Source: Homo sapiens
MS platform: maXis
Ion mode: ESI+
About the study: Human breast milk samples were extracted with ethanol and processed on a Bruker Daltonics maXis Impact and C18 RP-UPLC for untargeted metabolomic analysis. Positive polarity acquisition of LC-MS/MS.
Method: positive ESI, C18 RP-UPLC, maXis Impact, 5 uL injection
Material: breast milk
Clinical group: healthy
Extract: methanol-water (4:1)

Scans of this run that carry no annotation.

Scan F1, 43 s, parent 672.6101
MZ | 182.035 | 191.033 | 200.046 | 209.048 | 261.030 | 263.056 | 272.067 | 279.043 | 321.047 | 344.079 | 345.080 | 353.094 | 362.097 | 363.091 | 365.106 | 483.110 | 622.025 | 623.023
int | 90 | 81 | 187 | 136 | 204 | 132 | 219 | 89 | 230 | 81 | 109 | 292 | 999 | 119 | 132 | 86 | 97 | 88

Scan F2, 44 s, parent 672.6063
MZ | 110.015 | 182.030 | 191.040 | 200.043 | 261.031 | 263.055 | 272.066 | 279.038 | 281.070 | 311.936 | 321.053 | 332.089 | 344.087 | 353.096 | 362.095 | 363.050 | 363.090 | 381.071
int | 79 | 129 | 230 | 112 | 119 | 220 | 493 | 166 | 331 | 68 | 125 | 77 | 187 | 188 | 999 | 70 | 82 | 118

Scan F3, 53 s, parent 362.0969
MZ | 98.977 | 109.072 | 115.040 | 145.050 | 146.057 | 181.073 | 182.032 | 182.997 | 191.040 | 201.007 | 223.037 | 227.024 | 232.082 | 263.063 | 269.116 | 279.037 | 283.030 | 337.199
int | 454 | 408 | 475 | 672 | 387 | 711 | 999 | 387 | 728 | 503 | 341 | 331 | 359 | 429 | 415 | 313 | 338 | 387

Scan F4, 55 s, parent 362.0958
MZ | 83.055 | 91.040 | 98.973 | 109.030 | 156.982 | 170.999 | 181.076 | 182.034 | 183.033 | 185.038 | 190.959 | 203.099 | 247.983 | 279.040 | 291.057 | 318.929 | 321.056 | 328.975
int | 318 | 478 | 429 | 413 | 336 | 506 | 999 | 669 | 389 | 638 | 524 | 314 | 284 | 589 | 339 | 318 | 284 | 287

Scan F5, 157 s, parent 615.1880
MZ | 145.014 | 301.072 | 301.125 | 303.070 | 337.104 | 338.110 | 396.964 | 433.980 | 448.491 | 465.951 | 487.503 | 498.394 | 535.897
int | 23 | 108 | 23 | 43 | 999 | 130 | 25 | 24 | 31 | 24 | 25 | 24 | 20

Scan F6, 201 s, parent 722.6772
MZ | 110.072 | 156.076 | 183.146 | 184.153 | 185.091 | 197.127 | 201.104 | 211.145 | 215.141 | 216.137 | 240.100 | 243.132 | 298.176 | 468.276 | 641.631 | 641.963 | 642.302 | 668.401
int | 373 | 860 | 999 | 212 | 201 | 239 | 443 | 527 | 869 | 250 | 209 | 189 | 427 | 239 | 554 | 291 | 497 | 254

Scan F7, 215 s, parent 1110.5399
MZ | 183.149 | 184.154 | 204.085 | 211.140 | 219.113 | 286.178 | 287.179 | 386.248 | 550.003 | 774.050 | 839.654 | 939.202 | 961.453 | 976.695 | 981.719 | 1010.047 | 1010.199 | 1034.481
int | 178 | 122 | 56 | 98 | 57 | 999 | 231 | 70 | 46 | 58 | 54 | 64 | 56 | 85 | 90 | 50 | 62 | 52

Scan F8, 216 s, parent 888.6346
MZ | 120.081 | 129.101 | 183.148 | 184.150 | 189.126 | 191.119 | 211.145 | 219.111 | 258.147 | 270.146 | 286.175 | 287.179 | 288.177 | 330.124 | 348.155 | 504.754 | 774.021 | 774.369
int | 185 | 77 | 387 | 85 | 84 | 129 | 496 | 105 | 77 | 49 | 999 | 236 | 50 | 46 | 80 | 52 | 53 | 69

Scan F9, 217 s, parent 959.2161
MZ | 143.117 | 183.149 | 189.124 | 211.143 | 212.150 | 286.176 | 287.179 | 385.243 | 830.635 | 858.406 | 858.659 | 858.904 | 859.405
int | 35 | 235 | 84 | 188 | 25 | 999 | 140 | 49 | 24 | 49 | 22 | 58 | 26

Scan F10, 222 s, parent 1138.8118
MZ | 138.057 | 183.148 | 204.083 | 211.142 | 212.147 | 286.175 | 287.179 | 354.372 | 366.138 | 385.258 | 622.036 | 753.424 | 1042.258 | 1067.775 | 1074.531 | 1075.562 | 1097.281 | 1138.797
int | 54 | 143 | 55 | 78 | 66 | 999 | 92 | 56 | 92 | 62 | 73 | 53 | 52 | 80 | 96 | 58 | 70 | 59

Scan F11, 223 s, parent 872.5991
MZ | 129.101 | 144.065 | 157.134 | 168.068 | 183.151 | 185.127 | 189.123 | 197.129 | 211.143 | 212.145 | 227.063 | 240.134 | 244.092 | 286.175 | 287.179 | 288.188 | 385.242 | 428.210
int | 124 | 75 | 626 | 82 | 363 | 72 | 73 | 84 | 357 | 86 | 83 | 82 | 146 | 999 | 145 | 72 | 66 | 78

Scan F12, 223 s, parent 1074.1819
MZ | 86.097 | 133.062 | 183.150 | 184.150 | 189.123 | 211.143 | 244.092 | 286.176 | 287.179 | 385.244 | 902.069 | 902.751 | 939.768 | 940.423 | 979.129 | 979.450 | 979.818 | 980.132
int | 41 | 27 | 116 | 26 | 84 | 136 | 44 | 999 | 189 | 91 | 28 | 37 | 27 | 60 | 74 | 31 | 30 | 29

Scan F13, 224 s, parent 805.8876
MZ | 136.074 | 147.080 | 175.073 | 183.149 | 189.121 | 211.144 | 212.147 | 244.091 | 270.151 | 286.177 | 287.176 | 370.700 | 505.277 | 622.039 | 644.055 | 693.957 | 775.313 | 787.794
int | 74 | 91 | 67 | 306 | 125 | 196 | 104 | 116 | 68 | 999 | 162 | 63 | 105 | 67 | 68 | 73 | 137 | 64

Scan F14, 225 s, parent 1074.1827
MZ | 86.096 | 126.056 | 183.149 | 189.123 | 211.144 | 212.146 | 286.175 | 287.179 | 288.181 | 385.250 | 401.237 | 812.707 | 896.394 | 939.782 | 946.098 | 978.785 | 979.148 | 979.466
int | 29 | 31 | 155 | 105 | 142 | 48 | 999 | 176 | 32 | 67 | 48 | 30 | 36 | 34 | 34 | 30 | 50 | 44

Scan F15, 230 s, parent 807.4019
MZ | 117.065 | 159.112 | 183.148 | 187.108 | 189.122 | 211.143 | 284.127 | 286.175 | 287.181 | 308.157 | 355.056 | 418.026 | 622.026 | 673.307 | 692.224 | 761.300 | 768.711 | 774.338
int | 70 | 87 | 376 | 111 | 82 | 362 | 51 | 999 | 195 | 50 | 50 | 50 | 92 | 49 | 48 | 52 | 50 | 50

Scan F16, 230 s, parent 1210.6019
MZ | 138.051 | 212.141 | 286.175 | 287.179 | 302.170 | 333.055 | 355.042 | 365.107 | 366.133 | 385.244 | 961.960 | 1000.475 | 1008.977 | 1059.033 | 1067.503 | 1068.010 | 1068.513 | 1210.614
int | 104 | 103 | 999 | 121 | 116 | 96 | 110 | 124 | 100 | 124 | 122 | 127 | 134 | 104 | 175 | 216 | 161 | 239

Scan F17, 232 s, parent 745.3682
MZ | 129.056 | 183.147 | 184.148 | 189.124 | 197.126 | 203.063 | 211.142 | 212.146 | 242.079 | 259.087 | 286.175 | 287.184 | 333.059 | 343.125 | 347.128 | 516.903 | 570.657 | 656.253
int | 95 | 234 | 101 | 245 | 98 | 138 | 634 | 111 | 194 | 98 | 999 | 269 | 109 | 94 | 109 | 90 | 95 | 91

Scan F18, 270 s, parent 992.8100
MZ | 169.132 | 197.129 | 205.119 | 230.111 | 252.105 | 280.170 | 298.178 | 325.187 | 426.240 | 448.228 | 495.289 | 509.309 | 572.327 | 572.830 | 608.380 | 666.353 | 729.405 | 862.483
int | 709 | 999 | 695 | 630 | 696 | 651 | 875 | 661 | 751 | 663 | 562 | 547 | 565 | 571 | 766 | 537 | 646 | 606

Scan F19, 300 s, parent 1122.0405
MZ | 169.096 | 169.133 | 183.148 | 198.122 | 211.143 | 217.134 | 226.118 | 226.151 | 268.165 | 323.167 | 327.170 | 340.160 | 367.233 | 436.255 | 437.263 | 473.242 | 598.303 | 624.371
int | 157 | 145 | 350 | 210 | 340 | 146 | 999 | 180 | 154 | 227 | 128 | 136 | 166 | 210 | 130 | 156 | 181 | 181

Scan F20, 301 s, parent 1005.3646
MZ | 183.148 | 197.128 | 198.123 | 211.142 | 217.135 | 226.118 | 260.107 | 268.164 | 295.178 | 323.171 | 327.169 | 354.175 | 422.239 | 436.255 | 453.249 | 511.286 | 578.300 | 624.373
int | 326 | 129 | 248 | 353 | 119 | 999 | 101 | 102 | 107 | 234 | 108 | 102 | 114 | 178 | 134 | 126 | 118 | 126

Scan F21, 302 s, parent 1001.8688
MZ | 129.102 | 169.133 | 183.149 | 198.122 | 199.106 | 211.143 | 212.145 | 226.118 | 227.122 | 245.126 | 323.170 | 354.179 | 436.258 | 453.242 | 470.242 | 511.285 | 598.300 | 624.369
int | 183 | 226 | 712 | 390 | 220 | 381 | 184 | 999 | 222 | 199 | 280 | 256 | 403 | 230 | 201 | 171 | 223 | 297

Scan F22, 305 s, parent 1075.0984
MZ | 115.086 | 169.132 | 183.148 | 211.144 | 217.131 | 226.118 | 226.153 | 323.171 | 339.198 | 354.177 | 410.240 | 436.253 | 440.250 | 453.245 | 470.245 | 507.234 | 598.299 | 624.368
int | 263 | 165 | 374 | 351 | 148 | 999 | 162 | 251 | 164 | 274 | 167 | 274 | 148 | 194 | 198 | 146 | 194 | 161

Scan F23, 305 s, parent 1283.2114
MZ | 120.080 | 129.105 | 136.074 | 183.151 | 211.144 | 226.118 | 226.147 | 245.127 | 323.172 | 436.255 | 511.287 | 624.369 | 1279.922 | 1279.994 | 1280.173 | 1280.242 | 1280.285 | 1280.364
int | 422 | 431 | 453 | 637 | 593 | 999 | 316 | 327 | 469 | 438 | 323 | 391 | 443 | 310 | 467 | 327 | 312 | 345

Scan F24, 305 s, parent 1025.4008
MZ | 115.085 | 136.075 | 169.131 | 183.149 | 198.121 | 211.144 | 217.133 | 226.118 | 227.121 | 243.141 | 323.176 | 324.226 | 354.179 | 367.234 | 436.253 | 453.244 | 598.312 | 624.364
int | 169 | 197 | 187 | 497 | 262 | 349 | 262 | 999 | 182 | 149 | 281 | 148 | 262 | 162 | 190 | 167 | 237 | 331

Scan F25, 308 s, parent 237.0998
MZ | 124.090 | 125.997 | 136.116 | 146.919 | 165.040 | 173.007 | 180.981 | 183.066 | 183.111 | 190.037 | 201.077 | 202.121 | 203.071 | 219.092 | 219.241 | 220.090 | 235.165 | 237.100
int | 26 | 16 | 17 | 22 | 40 | 18 | 22 | 61 | 22 | 17 | 162 | 17 | 27 | 164 | 18 | 40 | 21 | 999

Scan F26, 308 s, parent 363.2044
MZ | 183.067 | 201.080 | 219.089 | 237.100 | 238.107 | 255.110
int | 61 | 89 | 194 | 999 | 107 | 108

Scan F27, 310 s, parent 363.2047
MZ | 112.989 | 148.039 | 183.068 | 201.081 | 219.091 | 220.095 | 237.102 | 237.139 | 238.101 | 255.111 | 295.976 | 310.975 | 321.205 | 363.201
int | 20 | 21 | 53 | 80 | 291 | 25 | 999 | 38 | 99 | 102 | 23 | 25 | 22 | 45

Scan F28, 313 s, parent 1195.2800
MZ | 183.151 | 198.121 | 211.143 | 226.118 | 268.130 | 286.141 | 323.170 | 327.166 | 381.209 | 399.228 | 436.256 | 453.241 | 511.284 | 598.305 | 624.367 | 1059.620 | 1143.648 | 1144.638
int | 468 | 280 | 368 | 999 | 379 | 256 | 283 | 264 | 247 | 347 | 536 | 268 | 327 | 257 | 213 | 292 | 310 | 258

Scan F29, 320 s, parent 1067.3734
MZ | 136.074 | 169.133 | 183.149 | 211.143 | 226.119 | 228.129 | 233.127 | 323.174 | 327.164 | 354.171 | 410.237 | 436.258 | 453.240 | 566.335 | 598.306 | 624.368 | 776.460 | 862.479
int | 136 | 151 | 284 | 416 | 999 | 146 | 173 | 233 | 135 | 157 | 187 | 246 | 147 | 151 | 193 | 158 | 136 | 164

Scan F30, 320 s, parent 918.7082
MZ | 115.087 | 120.078 | 169.098 | 183.150 | 198.123 | 211.144 | 226.119 | 226.154 | 227.120 | 323.174 | 354.177 | 436.263 | 448.232 | 452.293 | 508.233 | 624.373 | 640.387 | 812.442
int | 301 | 218 | 188 | 497 | 259 | 472 | 999 | 220 | 235 | 300 | 245 | 375 | 205 | 188 | 272 | 249 | 185 | 214

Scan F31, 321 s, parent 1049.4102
MZ | 169.131 | 183.149 | 211.145 | 226.119 | 226.157 | 323.167 | 324.229 | 339.198 | 340.158 | 354.176 | 410.238 | 436.258 | 453.247 | 566.335 | 624.373 | 697.368 | 712.396 | 889.544
int | 152 | 381 | 217 | 999 | 142 | 275 | 164 | 127 | 128 | 176 | 126 | 231 | 173 | 141 | 165 | 213 | 139 | 156

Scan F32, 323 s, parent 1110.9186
MZ | 183.147 | 198.122 | 211.142 | 226.118 | 257.126 | 268.165 | 323.168 | 324.226 | 340.159 | 354.180 | 363.159 | 382.241 | 408.257 | 436.254 | 437.258 | 452.248 | 572.323 | 624.373
int | 200 | 173 | 382 | 999 | 179 | 239 | 284 | 166 | 250 | 203 | 196 | 166 | 160 | 205 | 207 | 174 | 183 | 203

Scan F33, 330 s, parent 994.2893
MZ | 129.104 | 183.147 | 189.090 | 197.131 | 211.146 | 226.117 | 227.097 | 245.125 | 268.171 | 282.183 | 323.173 | 356.192 | 473.248 | 480.319 | 511.287 | 566.329 | 624.375 | 947.540
int | 139 | 288 | 125 | 123 | 197 | 999 | 114 | 214 | 119 | 211 | 141 | 161 | 145 | 145 | 129 | 225 | 196 | 117

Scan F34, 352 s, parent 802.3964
MZ | 115.084 | 220.040 | 268.057 | 337.274 | 338.278 | 360.053 | 367.239 | 369.972 | 381.113 | 418.146 | 437.198 | 466.126 | 480.333 | 498.405 | 556.315 | 625.618 | 664.166 | 704.396
int | 103 | 205 | 149 | 999 | 183 | 72 | 65 | 66 | 69 | 66 | 107 | 75 | 69 | 65 | 117 | 74 | 67 | 67

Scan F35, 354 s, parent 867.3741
MZ | 181.155 | 186.074 | 198.121 | 200.140 | 211.143 | 226.119 | 231.101 | 245.129 | 268.165 | 296.084 | 323.169 | 340.232 | 349.688 | 381.262 | 410.249 | 453.169 | 454.173 | 521.334
int | 73 | 85 | 76 | 106 | 119 | 94 | 65 | 74 | 65 | 66 | 71 | 66 | 69 | 67 | 83 | 999 | 155 | 67

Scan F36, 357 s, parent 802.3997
MZ | 140.070 | 152.070 | 188.094 | 220.036 | 294.071 | 337.273 | 338.276 | 350.143 | 478.291 | 538.293 | 539.298 | 556.304 | 557.307 | 568.304 | 586.313 | 604.322 | 766.369 | 802.401
int | 96 | 186 | 105 | 164 | 88 | 999 | 152 | 85 | 92 | 307 | 125 | 915 | 345 | 74 | 195 | 134 | 93 | 142

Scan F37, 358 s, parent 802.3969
MZ | 122.060 | 140.069 | 152.070 | 188.093 | 220.036 | 276.058 | 294.073 | 337.274 | 338.276 | 478.302 | 538.292 | 539.297 | 556.302 | 557.305 | 558.305 | 586.312 | 766.373 | 802.392
int | 65 | 69 | 154 | 107 | 118 | 65 | 147 | 999 | 261 | 88 | 269 | 133 | 846 | 328 | 89 | 81 | 71 | 65

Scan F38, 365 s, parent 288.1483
MZ | 82.074 | 110.975 | 127.036 | 185.079 | 189.005 | 194.992 | 211.100 | 229.113 | 247.122 | 247.255 | 248.120 | 251.108 | 255.236 | 255.915 | 265.131 | 266.139 | 267.140 | 283.146
int | 32 | 32 | 27 | 27 | 33 | 26 | 81 | 150 | 591 | 32 | 80 | 41 | 26 | 27 | 999 | 151 | 26 | 94

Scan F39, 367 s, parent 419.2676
MZ | 211.102 | 229.111 | 247.121 | 248.128 | 265.131 | 266.135 | 267.138 | 283.147 | 288.148 | 419.269
int | 155 | 150 | 602 | 43 | 999 | 101 | 30 | 70 | 22 | 27

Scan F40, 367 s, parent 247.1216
MZ | 98.978 | 105.072 | 116.000 | 120.089 | 133.018 | 148.088 | 156.065 | 163.994 | 205.069 | 211.098 | 217.057 | 229.110 | 231.077 | 247.119
int | 120 | 110 | 80 | 102 | 161 | 74 | 82 | 112 | 142 | 610 | 82 | 358 | 66 | 999

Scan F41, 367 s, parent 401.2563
MZ | 149.963 | 211.100 | 229.111 | 230.117 | 247.078 | 247.122 | 247.268 | 248.129 | 249.153 | 254.045 | 265.132 | 265.207 | 266.133 | 273.140 | 283.142 | 284.148 | 327.208 | 340.374
int | 26 | 186 | 187 | 31 | 28 | 636 | 23 | 46 | 67 | 21 | 999 | 26 | 93 | 22 | 154 | 31 | 22 | 23

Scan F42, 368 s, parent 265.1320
MZ | 105.008 | 105.049 | 121.034 | 123.115 | 130.998 | 134.996 | 141.023 | 157.889 | 158.997 | 211.098 | 212.111 | 221.145 | 228.029 | 229.111 | 230.113 | 247.124 | 248.124 | 265.132
int | 23 | 23 | 47 | 26 | 30 | 23 | 21 | 23 | 24 | 168 | 39 | 24 | 23 | 312 | 25 | 790 | 204 | 999

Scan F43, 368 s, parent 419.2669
MZ | 122.106 | 133.063 | 163.030 | 190.045 | 211.099 | 212.106 | 229.112 | 247.122 | 248.125 | 249.129 | 265.132 | 266.131 | 283.148 | 393.963
int | 20 | 24 | 25 | 21 | 161 | 24 | 235 | 594 | 21 | 23 | 999 | 50 | 83 | 21

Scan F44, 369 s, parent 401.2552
MZ | 118.970 | 119.081 | 151.976 | 160.989 | 186.831 | 211.101 | 229.109 | 247.121 | 248.130 | 249.153 | 265.133 | 266.139 | 267.134 | 285.149 | 287.029 | 291.162 | 345.198 | 375.963
int | 60 | 53 | 54 | 62 | 59 | 204 | 278 | 571 | 52 | 68 | 999 | 119 | 64 | 53 | 58 | 73 | 85 | 69

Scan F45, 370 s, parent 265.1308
MZ | 74.933 | 123.047 | 127.007 | 144.094 | 169.050 | 179.062 | 181.035 | 185.029 | 188.043 | 211.101 | 212.102 | 229.076 | 229.114 | 237.025 | 247.122 | 248.128 | 254.195 | 265.132
int | 56 | 45 | 45 | 44 | 56 | 47 | 51 | 48 | 44 | 399 | 54 | 50 | 362 | 54 | 819 | 134 | 46 | 999

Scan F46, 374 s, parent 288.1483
MZ | 109.029 | 114.964 | 127.037 | 130.963 | 155.036 | 186.995 | 197.007 | 211.112 | 215.090 | 229.111 | 247.122 | 248.127 | 249.124 | 249.159 | 265.131 | 266.114 | 266.138 | 271.012
int | 52 | 82 | 91 | 64 | 51 | 54 | 71 | 61 | 60 | 135 | 375 | 81 | 71 | 106 | 999 | 76 | 134 | 52

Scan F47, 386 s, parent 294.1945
MZ | 95.088 | 98.975 | 109.101 | 116.987 | 131.001 | 132.007 | 149.012 | 165.006 | 167.022 | 191.023 | 223.050 | 239.131 | 240.140 | 257.144 | 257.214 | 258.147 | 275.152 | 276.152
int | 54 | 91 | 49 | 47 | 283 | 93 | 359 | 50 | 422 | 58 | 270 | 227 | 92 | 276 | 52 | 61 | 999 | 171

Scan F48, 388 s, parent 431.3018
MZ | 112.029 | 131.001 | 149.012 | 167.023 | 185.033 | 203.110 | 223.049 | 224.054 | 239.132 | 257.141 | 257.214 | 275.152 | 276.156 | 293.162 | 294.195 | 331.179 | 349.190 | 350.203
int | 246 | 396 | 325 | 751 | 121 | 435 | 999 | 111 | 258 | 330 | 147 | 926 | 109 | 396 | 237 | 738 | 920 | 98

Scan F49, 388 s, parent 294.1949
MZ | 98.973 | 112.026 | 119.016 | 123.042 | 131.002 | 138.095 | 149.012 | 153.027 | 167.022 | 203.107 | 223.049 | 239.131 | 241.111 | 257.142 | 257.206 | 258.145 | 275.152 | 276.155
int | 91 | 72 | 76 | 64 | 374 | 64 | 559 | 78 | 340 | 80 | 312 | 413 | 69 | 324 | 85 | 91 | 999 | 169

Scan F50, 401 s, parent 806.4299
MZ | 140.070 | 152.072 | 188.092 | 220.042 | 294.071 | 341.305 | 342.308 | 482.320 | 542.320 | 543.321 | 560.336 | 561.337 | 562.342 | 590.345 | 608.356 | 609.362 | 770.403 | 806.428
int | 57 | 157 | 51 | 55 | 86 | 783 | 144 | 55 | 178 | 62 | 999 | 246 | 60 | 127 | 74 | 56 | 65 | 65

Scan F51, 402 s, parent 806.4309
MZ | 134.059 | 152.071 | 170.083 | 188.093 | 220.037 | 294.076 | 341.305 | 342.310 | 482.322 | 542.323 | 543.332 | 560.337 | 561.340 | 562.337 | 590.341 | 608.359 | 770.406 | 806.425
int | 35 | 135 | 69 | 65 | 154 | 107 | 999 | 200 | 58 | 220 | 53 | 702 | 250 | 46 | 133 | 92 | 40 | 60

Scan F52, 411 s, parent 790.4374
MZ | 145.036 | 152.073 | 184.073 | 185.078 | 220.031 | 220.070 | 311.917 | 350.147 | 466.372 | 532.643 | 542.310 | 544.340 | 545.351 | 574.343 | 603.526 | 604.546 | 729.918 | 787.664
int | 62 | 85 | 999 | 175 | 73 | 63 | 62 | 74 | 66 | 61 | 62 | 566 | 285 | 86 | 184 | 79 | 65 | 72

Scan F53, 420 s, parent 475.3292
MZ | 140.116 | 159.021 | 179.003 | 239.128 | 240.133 | 249.931 | 257.142 | 258.151 | 275.152 | 276.160 | 277.157 | 293.164 | 294.171 | 295.170 | 311.171 | 312.019 | 367.010 | 473.342
int | 22 | 24 | 21 | 83 | 38 | 25 | 290 | 27 | 999 | 104 | 27 | 329 | 42 | 37 | 57 | 21 | 23 | 25

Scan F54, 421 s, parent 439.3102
MZ | 98.060 | 167.034 | 180.962 | 239.131 | 240.131 | 257.140 | 258.144 | 274.900 | 275.153 | 275.218 | 276.157 | 278.150 | 293.166 | 294.163 | 295.162 | 327.230 | 353.194 | 437.197
int | 39 | 36 | 36 | 291 | 78 | 411 | 67 | 35 | 999 | 44 | 298 | 39 | 296 | 111 | 48 | 35 | 34 | 38

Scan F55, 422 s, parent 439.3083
MZ | 136.929 | 159.011 | 191.172 | 239.134 | 257.141 | 258.143 | 266.281 | 275.153 | 275.208 | 276.152 | 277.160 | 293.161 | 294.166 | 311.171 | 316.187 | 400.141 | 402.211 | 437.183
int | 27 | 23 | 29 | 160 | 250 | 42 | 32 | 999 | 23 | 67 | 51 | 380 | 151 | 24 | 25 | 23 | 23 | 30

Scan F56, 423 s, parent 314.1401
MZ | 105.034 | 119.084 | 125.988 | 149.032 | 149.058 | 170.988 | 227.042 | 239.132 | 240.134 | 249.084 | 257.140 | 263.127 | 271.100 | 275.152 | 276.153 | 291.125 | 293.162 | 311.172
int | 165 | 99 | 70 | 54 | 138 | 59 | 59 | 241 | 92 | 68 | 469 | 63 | 70 | 999 | 118 | 154 | 441 | 118

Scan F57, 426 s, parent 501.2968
MZ | 98.980 | 120.962 | 136.931 | 195.000 | 228.972 | 246.988 | 275.155 | 293.161 | 308.946 | 341.305 | 370.885 | 443.257 | 459.244 | 461.266 | 462.273 | 477.239 | 478.238 | 495.234
int | 53 | 53 | 56 | 152 | 48 | 55 | 91 | 53 | 106 | 581 | 46 | 260 | 60 | 999 | 113 | 112 | 90 | 63

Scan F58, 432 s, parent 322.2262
MZ | 95.088 | 96.091 | 99.022 | 105.060 | 112.989 | 131.001 | 134.996 | 149.011 | 167.023 | 223.050 | 229.213 | 267.160 | 268.171 | 285.173 | 285.241 | 286.173 | 303.183 | 304.188
int | 82 | 30 | 31 | 31 | 55 | 211 | 43 | 346 | 307 | 232 | 41 | 258 | 40 | 425 | 124 | 63 | 999 | 167

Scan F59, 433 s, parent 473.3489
MZ | 112.028 | 131.002 | 149.013 | 167.022 | 217.127 | 223.048 | 226.132 | 267.168 | 285.173 | 285.240 | 303.183 | 304.189 | 321.196 | 322.225 | 322.727 | 359.211 | 360.214 | 377.221
int | 215 | 103 | 230 | 362 | 421 | 756 | 92 | 143 | 273 | 168 | 999 | 235 | 248 | 510 | 111 | 449 | 69 | 444

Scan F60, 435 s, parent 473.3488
MZ | 131.001 | 149.013 | 167.025 | 217.125 | 223.049 | 224.051 | 226.134 | 267.163 | 285.175 | 303.183 | 304.187 | 321.194 | 322.223 | 322.729 | 359.211 | 377.220 | 378.222 | 473.347
int | 212 | 337 | 511 | 308 | 931 | 136 | 128 | 271 | 343 | 999 | 149 | 136 | 801 | 229 | 577 | 540 | 123 | 374
